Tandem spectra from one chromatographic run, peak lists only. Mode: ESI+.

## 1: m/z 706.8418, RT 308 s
mass/charge    Intensity
=============================
366.106        15
367.151        4
380.180        36
398.075        18
398.235        8
399.172        13
560.303        100
561.230        35
562.256        9
602.216        5
675.366        5

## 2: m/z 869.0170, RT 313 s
mass/charge    Intensity
=============================
380.213        5
398.189        61
399.191        16
560.316        7
706.458        100
707.500        41
708.404        7
722.433        86
723.422        35
724.370        8

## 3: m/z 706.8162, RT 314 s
mass/charge    Intensity
=============================
380.215        7
398.187        70
399.187        16
560.304        100
561.280        38
562.305        7

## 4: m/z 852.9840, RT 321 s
mass/charge    Intensity
=============================
398.174        23
399.134        6
706.443        100
707.398        41
708.430        12

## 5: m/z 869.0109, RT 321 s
mass/charge    Intensity
=============================
380.200        5
398.153        26
399.175        6
560.345        7
706.477        91
707.445        35
708.476        8
722.447        100
723.417        35
724.400        13

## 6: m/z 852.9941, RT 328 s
mass/charge    Intensity
=============================
398.166        28
399.167        8
704.546        5
706.470        100
707.415        41
708.444        9
850.488        5

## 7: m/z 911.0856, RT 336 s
mass/charge    Intensity
=============================
398.156        43
399.190        14
706.432        27
707.474        10
708.481        5
764.496        100
765.460        35
766.531        12
850.545        26
851.505        11
908.536        7

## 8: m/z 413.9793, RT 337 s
mass/charge    Intensity
=============================
126.093        6
130.983        4
150.104        6
156.991        4
267.033        18
370.053        5
380.157        20
381.076        6
394.184        11
395.089        7
396.106        21
397.123        41
398.138        16
410.124        15
411.053        12
412.101        100

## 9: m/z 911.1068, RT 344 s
mass/charge    Intensity
=============================
380.220        8
398.173        9
706.426        17
707.443        10
748.477        50
749.485        21
750.517        5
764.485        100
765.482        47
766.459        13
850.524        19
851.521        8
908.542        16
909.587        5

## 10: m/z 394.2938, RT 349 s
mass/charge    Intensity
=============================
377.091        18
378.147        5
379.118        100
380.123        31

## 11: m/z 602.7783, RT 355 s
mass/charge    Intensity
=============================
277.959        10
326.022        9
380.164        31
393.053        10
398.107        44
399.191        21
410.959        10
419.147        11
441.159        18
444.804        9
503.155        12
525.037        11
542.320        100
550.147        23
553.002        11
557.147        8
583.167        15
584.224        24

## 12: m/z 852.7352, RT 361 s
mass/charge    Intensity
=============================
398.183        22
399.151        7
706.445        100
707.409        49
708.395        13
850.506        4

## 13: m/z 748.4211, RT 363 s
mass/charge    Intensity
=============================
380.140        7
381.164        5
398.126        11
542.329        6
602.335        100
603.373        34
604.353        6
688.402        24
689.408        13

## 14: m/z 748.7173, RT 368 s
mass/charge    Intensity
=============================
366.221        7
380.203        8
398.157        18
514.084        6
542.270        7
602.334        100
603.352        51
604.329        8
688.456        36
689.455        18
698.231        4
728.232        5
729.313        8

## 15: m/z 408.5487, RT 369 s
mass/charge    Intensity
=============================
136.031        24
150.059        85
151.102        25
170.972        17
204.077        16
270.034        16
320.061        8
362.058        16
373.020        8
375.052        8
376.053        45
377.061        8
390.105        100
391.073        84
392.045        14
393.080        51
394.070        22
395.107        33

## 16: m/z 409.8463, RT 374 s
mass/charge    Intensity
=============================
136.079        6
150.080        92
151.057        11
204.070        5
272.115        12
322.028        18
336.066        9
350.076        9
364.049        8
377.042        9
378.070        100
379.168        15
390.113        8
392.104        96
393.126        45
394.207        5
395.058        44
396.115        15

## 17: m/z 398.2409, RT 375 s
mass/charge    Intensity
=============================
140.991        21
185.177        29
200.961        18
209.107        20
221.022        15
264.084        15
285.991        18
327.077        15
328.147        18
337.084        18
339.115        16
343.901        16
355.036        26
379.140        25
380.022        13
381.083        85
382.167        35
396.083        100

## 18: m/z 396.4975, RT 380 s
mass/charge    Intensity
=============================
126.115        19
149.120        13
150.032        8
159.000        20
175.019        7
312.147        8
324.075        7
326.053        6
338.192        12
353.103        37
354.147        8
365.147        6
366.095        28
367.146        8
378.147        14
380.153        26
381.154        100
382.136        18

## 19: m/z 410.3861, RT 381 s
mass/charge    Intensity
=============================
150.056        36
170.931        34
196.936        18
265.058        27
272.053        27
297.003        32
298.950        16
299.959        14
363.147        15
378.089        24
379.053        17
390.133        60
391.124        41
392.028        63
393.119        57
393.929        19
395.057        100
396.058        32

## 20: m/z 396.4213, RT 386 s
mass/charge    Intensity
=============================
133.004        13
149.012        11
149.953        28
158.947        18
199.024        13
227.113        13
244.992        13
267.053        18
274.067        23
312.115        17
338.115        22
352.123        16
353.082        40
366.100        24
367.085        11
379.180        63
380.077        40
381.148        100

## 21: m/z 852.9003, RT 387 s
mass/charge    Intensity
=============================
398.175        23
399.291        8
410.086        14
530.866        4
543.209        5
560.307        5
706.475        100
707.404        32
708.437        10
802.835        5
836.383        4

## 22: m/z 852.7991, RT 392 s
mass/charge    Intensity
=============================
398.163        21
399.115        4
410.198        21
411.132        11
412.132        4
526.174        5
706.424        100
707.452        38
708.398        11
803.150        5
812.066        4
832.457        7
834.211        4

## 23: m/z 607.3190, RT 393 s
mass/charge    Intensity
=============================
296.022        9
304.929        6
404.242        8
424.998        7
426.062        8
427.199        16
428.059        5
445.100        100
446.003        14
446.216        7
464.053        7
475.229        11
496.053        8
561.179        5
569.096        7
572.169        6
573.270        7
599.741        6

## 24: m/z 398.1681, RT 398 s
mass/charge    Intensity
=============================
127.085        38
149.022        27
161.045        41
164.116        28
182.022        27
226.276        27
251.272        34
253.053        16
283.953        38
307.959        25
320.960        57
356.209        27
361.081        48
378.053        19
378.759        35
378.902        30
381.104        62
396.136        100

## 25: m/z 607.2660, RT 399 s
mass/charge    Intensity
=============================
227.022        6
292.891        5
408.055        6
411.070        20
416.084        4
425.097        15
432.054        5
443.115        100
444.143        16
445.084        10
473.137        14
474.195        5
476.835        8
511.741        5
517.065        6
524.119        5
587.175        13
588.168        5

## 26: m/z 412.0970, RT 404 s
mass/charge    Intensity
=============================
136.080        10
150.072        62
192.116        11
204.113        51
217.928        8
286.062        12
293.991        11
313.086        10
336.866        11
353.142        11
380.165        96
381.071        12
382.951        8
392.087        22
393.029        64
394.108        100
395.120        67
396.084        25

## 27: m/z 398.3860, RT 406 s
mass/charge    Intensity
=============================
116.084        36
153.084        22
158.961        63
166.106        51
207.866        38
208.088        57
265.803        20
295.680        20
314.928        42
350.177        51
355.272        20
363.102        42
377.419        25
378.211        71
378.994        45
379.242        30
381.274        19
396.236        100

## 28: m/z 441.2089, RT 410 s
mass/charge    Intensity
=============================
139.027        5
265.086        6
281.017        6
305.040        7
307.841        5
323.052        7
327.075        9
332.982        6
347.042        6
392.043        5
403.062        12
404.997        11
405.233        5
409.011        7
421.061        100
422.014        31
423.068        52
424.125        15

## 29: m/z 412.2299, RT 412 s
mass/charge    Intensity
=============================
150.006        20
204.094        27
206.991        20
274.022        17
283.113        27
310.962        19
336.084        21
349.116        30
353.179        21
375.023        31
377.101        44
377.834        25
380.116        33
381.059        37
392.081        48
393.078        100
394.159        18
395.124        93

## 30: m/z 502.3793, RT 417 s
mass/charge    Intensity
=============================
202.053        51
209.928        33
261.080        40
295.026        44
342.815        38
413.960        36
414.961        50
423.205        34
438.814        61
444.046        35
455.959        32
467.120        46
482.070        100
483.105        65
483.999        60
484.177        36
485.067        82
486.130        32

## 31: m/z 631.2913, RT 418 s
mass/charge    Intensity
=============================
267.010        7
268.072        8
377.171        9
407.069        37
408.127        16
409.118        11
433.100        11
451.034        13
467.073        6
468.129        42
469.124        100
470.155        26
547.167        7
594.189        8
611.203        18
612.381        13
613.248        10
614.239        9

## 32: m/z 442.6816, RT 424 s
mass/charge    Intensity
=============================
283.005        4
405.087        4
407.089        8
423.102        19
424.131        7
425.099        100
426.081        13

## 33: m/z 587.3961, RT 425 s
mass/charge    Intensity
=============================
407.113        13
423.072        100
424.112        36
425.084        59
426.122        19
567.250        9
568.105        6

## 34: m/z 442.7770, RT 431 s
mass/charge    Intensity
=============================
226.996        5
265.044        6
282.992        7
284.982        5
293.058        4
319.083        5
405.125        9
407.105        14
407.991        6
423.056        40
424.021        7
425.118        100
426.089        18

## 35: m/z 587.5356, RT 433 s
mass/charge    Intensity
=============================
407.136        13
408.112        5
423.105        33
424.139        12
425.089        100
426.111        24
567.217        4
569.230        29
570.271        5

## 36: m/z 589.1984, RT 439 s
mass/charge    Intensity
=============================
425.116        13
426.016        4
427.142        100
428.144        16

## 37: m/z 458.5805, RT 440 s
mass/charge    Intensity
=============================
209.026        6
265.038        6
283.044        11
293.040        6
310.988        9
342.971        5
377.108        6
385.051        8
405.059        7
421.114        25
422.015        5
423.103        21
438.060        16
439.076        100
440.063        28
440.818        11
441.131        44
442.033        6

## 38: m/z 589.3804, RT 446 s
mass/charge    Intensity
=============================
406.774        10
410.237        10
414.428        8
425.148        100
426.162        46
427.031        43
427.172        22
428.057        23
461.991        8
511.050        9
542.120        18
543.052        14
544.240        10
552.174        8
554.266        11
569.211        10
571.272        46
572.244        10

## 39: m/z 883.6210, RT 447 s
mass/charge    Intensity
=============================
420.909        19
423.048        90
429.096        65
437.005        100
438.049        24
452.969        20
469.144        25
481.134        19
483.134        36
591.211        29
726.397        18
826.039        27
847.297        20
850.115        25
863.386        24
864.227        35
866.448        31
881.694        19

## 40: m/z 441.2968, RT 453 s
mass/charge    Intensity
=============================
168.971        8
276.957        15
282.839        8
286.003        8
296.919        12
307.033        21
309.086        13
320.919        17
338.945        10
385.017        10
387.033        8
393.091        16
405.049        28
406.125        9
421.073        46
422.182        8
423.137        100
424.091        17

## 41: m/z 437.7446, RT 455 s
mass/charge    Intensity
=============================
125.091        19
156.062        16
194.949        16
224.995        19
236.941        31
263.044        16
268.990        31
283.016        25
297.006        17
300.974        22
312.999        16
375.268        17
402.306        16
409.123        18
418.118        22
419.063        100
420.036        48
421.103        73

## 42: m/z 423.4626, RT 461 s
mass/charge    Intensity
=============================
186.933        32
189.031        22
214.992        21
222.996        20
266.899        24
281.959        22
282.999        26
295.114        43
302.959        28
322.084        23
343.072        23
344.209        26
352.084        24
369.012        29
389.834        20
405.069        100
406.061        28
407.048        27

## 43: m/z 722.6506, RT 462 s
mass/charge    Intensity
=============================
366.076        17
392.047        100
393.129        74
394.107        41
395.167        25
408.028        48
408.189        35
409.129        20
410.188        79
559.148        16
661.928        15
674.194        17
685.379        15
702.325        37
703.437        97
704.144        18
704.498        20
705.326        17

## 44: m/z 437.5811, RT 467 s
mass/charge    Intensity
=============================
186.990        21
227.080        27
237.212        31
262.084        22
292.897        21
302.949        100
358.996        29
374.126        24
379.044        23
383.884        29
391.126        39
393.087        22
401.096        32
403.130        64
409.147        27
418.075        46
419.031        96
421.086        99

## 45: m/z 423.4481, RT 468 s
mass/charge    Intensity
=============================
212.922        24
264.022        16
279.014        17
280.986        14
293.084        17
306.992        17
321.021        31
324.986        15
335.090        31
347.069        28
352.993        16
362.985        15
377.030        18
387.012        16
391.099        14
403.208        17
403.995        16
405.082        100

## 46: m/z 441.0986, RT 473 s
mass/charge    Intensity
=============================
171.015        19
173.062        21
223.001        18
265.027        40
266.989        23
283.030        16
291.030        16
293.016        27
305.069        17
310.994        24
323.012        21
341.039        77
377.061        18
405.088        24
421.063        73
422.087        35
423.104        100
424.117        21

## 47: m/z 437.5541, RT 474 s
mass/charge    Intensity
=============================
186.959        11
248.952        11
264.881        10
266.998        27
278.925        26
280.004        13
290.965        13
292.209        17
302.976        100
324.934        14
336.007        14
354.928        16
393.101        11
401.161        14
403.084        13
419.045        43
421.100        83
428.348        13

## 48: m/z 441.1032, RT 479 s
mass/charge    Intensity
=============================
229.071        10
262.982        24
264.956        21
267.015        9
275.026        8
277.013        13
290.974        17
293.100        12
304.968        14
311.072        11
323.045        18
387.085        15
403.103        16
405.106        30
421.078        54
422.052        12
423.067        100
424.068        16

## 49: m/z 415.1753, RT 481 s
mass/charge    Intensity
=============================
119.071        100
120.022        7
121.012        4
133.003        11
150.980        6
276.946        15
278.908        5
294.943        27
395.073        4
396.958        19

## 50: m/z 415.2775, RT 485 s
mass/charge    Intensity
=============================
119.064        100
120.068        10
127.035        7
133.000        17
246.853        5
276.953        12
279.010        5
294.940        22
397.009        19

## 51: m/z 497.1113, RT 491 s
mass/charge    Intensity
=============================
177.147        11
200.116        17
226.959        13
253.991        15
278.085        12
352.022        15
383.117        12
412.803        15
414.983        53
415.991        100
416.992        24
459.900        12
461.804        17
470.240        12
477.045        12
477.954        17
479.021        23
480.106        19

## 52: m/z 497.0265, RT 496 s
mass/charge    Intensity
=============================
177.022        21
185.085        25
214.959        24
284.178        22
340.147        20
349.034        50
379.116        23
385.772        30
406.116        22
414.999        48
415.834        21
432.086        22
460.046        20
477.075        100
478.026        46
479.071        73
479.892        20
480.132        35

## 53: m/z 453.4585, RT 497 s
mass/charge    Intensity
=============================
187.010        32
196.960        34
211.988        27
214.078        26
259.004        21
280.996        27
308.952        35
326.968        39
355.027        100
361.079        20
366.932        27
371.240        25
389.027        28
414.889        22
433.122        56
434.112        51
435.025        58
436.021        28

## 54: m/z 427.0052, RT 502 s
mass/charge    Intensity
=============================
123.051        9
173.048        10
186.988        13
199.078        10
267.056        17
286.032        14
295.177        11
296.976        12
301.063        14
319.160        8
324.933        16
349.107        9
389.091        14
390.157        9
407.121        69
408.212        26
409.111        100
410.120        35

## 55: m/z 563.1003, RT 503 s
mass/charge    Intensity
=============================
276.084        18
332.991        28
335.021        18
366.037        20
404.210        30
426.053        20
427.116        47
430.109        30
460.814        24
474.303        31
491.022        20
519.175        70
520.108        22
520.277        22
529.125        22
543.190        100
545.223        82
546.160        73

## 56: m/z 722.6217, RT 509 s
mass/charge    Intensity
=============================
380.047        12
393.163        10
394.097        21
395.089        35
406.100        11
408.080        16
409.146        14
410.121        100
412.172        12
422.168        9
424.091        12
436.953        12
450.049        11
548.271        9
578.182        8
651.293        9
704.393        16
720.353        11

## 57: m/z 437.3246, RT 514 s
mass/charge    Intensity
=============================
222.960        4
228.945        7
231.002        8
264.053        4
279.022        4
302.939        100
304.022        16
307.272        6
334.179        5
334.952        5
392.061        4
419.122        5
420.115        14

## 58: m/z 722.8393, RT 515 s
mass/charge    Intensity
=============================
366.154        12
380.147        35
381.086        13
394.091        88
395.117        63
396.104        18
408.138        57
409.089        37
410.091        100
411.175        18
422.172        14
476.252        16
520.220        10
538.370        11
566.291        17
580.326        16
706.467        26
707.465        17

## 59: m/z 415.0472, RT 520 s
mass/charge    Intensity
=============================
117.011        5
119.058        100
126.987        9
133.101        12
150.928        11
181.051        5
246.934        5
257.053        5
258.809        4
261.053        4
277.003        7
278.997        15
294.990        21
331.273        7
395.042        8
396.964        20
397.998        8

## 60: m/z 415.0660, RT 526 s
mass/charge    Intensity
=============================
119.062        100
120.053        11
126.988        6
133.023        10
136.909        6
150.935        10
226.992        7
259.049        6
271.209        6
272.147        6
276.949        14
279.032        12
294.971        12
295.879        9
365.146        5
394.967        10
397.080        15
398.113        10

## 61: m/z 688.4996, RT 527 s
mass/charge    Intensity
=============================
362.876        9
377.037        14
392.131        100
393.156        72
529.144        12
529.883        69
530.836        35
531.776        16
547.650        11
547.959        13
548.829        28
559.897        10
651.086        11
659.181        14
668.306        24
669.138        16
669.451        21
671.127        25

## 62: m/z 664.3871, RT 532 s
mass/charge    Intensity
=============================
331.948        13
333.016        17
344.052        10
347.934        10
349.967        69
350.964        100
351.960        21
352.944        14
402.074        7
522.112        21
538.132        15
551.156        9
552.211        6
607.318        15
608.426        6
645.235        9
646.289        22
647.336        10

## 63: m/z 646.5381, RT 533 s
mass/charge    Intensity
=============================
305.886        9
331.990        22
333.014        20
334.041        12
334.987        12
347.929        19
349.029        14
350.016        100
350.962        59
368.994        19
456.106        15
458.125        22
488.164        9
627.396        25
628.367        22
629.151        20
629.708        12
644.469        12

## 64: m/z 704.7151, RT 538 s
mass/charge    Intensity
=============================
362.163        72
363.142        14
377.100        26
378.113        12
379.156        42
390.102        100
391.075        43
392.166        91
393.165        26
394.095        38
404.207        15
406.118        13
504.225        12
520.382        16
534.251        9
548.322        16
562.268        8
564.288        8

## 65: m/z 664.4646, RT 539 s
mass/charge    Intensity
=============================
273.866        12
320.836        13
349.987        11
351.003        18
353.032        13
401.953        13
495.146        29
523.340        13
542.296        11
545.168        12
551.167        51
552.147        18
607.379        100
608.247        14
619.302        11
645.164        19
646.311        20
647.305        11

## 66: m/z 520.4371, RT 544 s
mass/charge    Intensity
=============================
183.984        100
502.209        77
503.221        21

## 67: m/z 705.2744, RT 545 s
mass/charge    Intensity
=============================
362.157        34
363.206        9
364.158        11
377.117        22
378.111        18
379.112        100
390.104        52
391.080        26
392.135        87
393.161        44
394.145        69
406.146        21
504.317        16
520.303        9
522.295        10
534.265        9
674.514        9
690.433        10

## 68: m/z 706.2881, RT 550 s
mass/charge    Intensity
=============================
362.103        19
363.028        11
364.067        10
377.094        20
378.161        14
379.125        88
380.136        28
390.119        35
391.099        17
392.083        100
393.114        55
394.147        100
395.164        18
406.187        15
534.344        10
686.248        18
687.264        27
688.260        12

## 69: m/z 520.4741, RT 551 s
mass/charge    Intensity
=============================
183.998        69
314.960        10
362.991        6
364.906        6
415.019        9
431.107        38
432.195        12
433.064        11
446.991        8
462.067        7
474.256        6
478.130        9
496.491        7
499.773        13
500.300        9
501.162        13
502.215        100
503.152        26

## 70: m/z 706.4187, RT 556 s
mass/charge    Intensity
=============================
362.151        30
377.104        34
379.092        47
390.166        31
392.133        82
393.126        38
394.119        60
410.126        29
518.231        22
547.148        36
548.294        31
563.544        25
564.469        19
660.276        40
686.415        25
687.381        100
688.352        41
689.042        23

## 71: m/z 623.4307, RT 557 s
mass/charge    Intensity
=============================
295.054        17
298.989        24
327.053        15
341.166        16
348.996        76
351.835        17
419.044        35
423.075        29
438.979        25
468.990        40
563.834        17
586.267        16
603.177        25
604.207        41
605.407        28
605.980        23
606.245        31
621.331        100

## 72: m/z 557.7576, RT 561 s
mass/charge    Intensity
=============================
299.142        8
375.261        10
391.155        8
401.262        14
409.174        19
415.197        17
419.186        11
423.184        19
427.178        8
433.217        8
459.145        8
473.322        10
503.314        16
504.297        14
521.363        100
522.345        29
539.351        81
540.288        27

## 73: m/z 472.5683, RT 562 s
mass/charge    Intensity
=============================
198.034        26
200.079        9
216.034        86
217.006        16
236.038        6
282.144        10
300.122        9
452.096        5
454.216        100
455.233        27

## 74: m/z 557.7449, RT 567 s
mass/charge    Intensity
=============================
198.988        18
226.039        15
276.955        23
330.959        17
331.942        30
339.080        16
342.682        16
400.234        14
459.240        16
473.232        15
487.238        25
519.326        25
521.318        100
522.300        29
526.553        17
539.300        80
540.355        24
541.236        19

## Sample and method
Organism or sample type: Fungi
Acquired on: amaZon X
Study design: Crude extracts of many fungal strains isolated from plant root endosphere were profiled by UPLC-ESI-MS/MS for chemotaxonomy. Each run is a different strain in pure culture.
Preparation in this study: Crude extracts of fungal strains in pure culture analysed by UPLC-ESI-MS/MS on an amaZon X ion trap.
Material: crude extract of pure fungal culture
Setting: root endosphere isolate
Method: UPLC-ESI-MS/MS, amaZon X
Project: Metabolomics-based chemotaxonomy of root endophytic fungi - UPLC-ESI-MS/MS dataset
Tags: Endophytes, Fungi
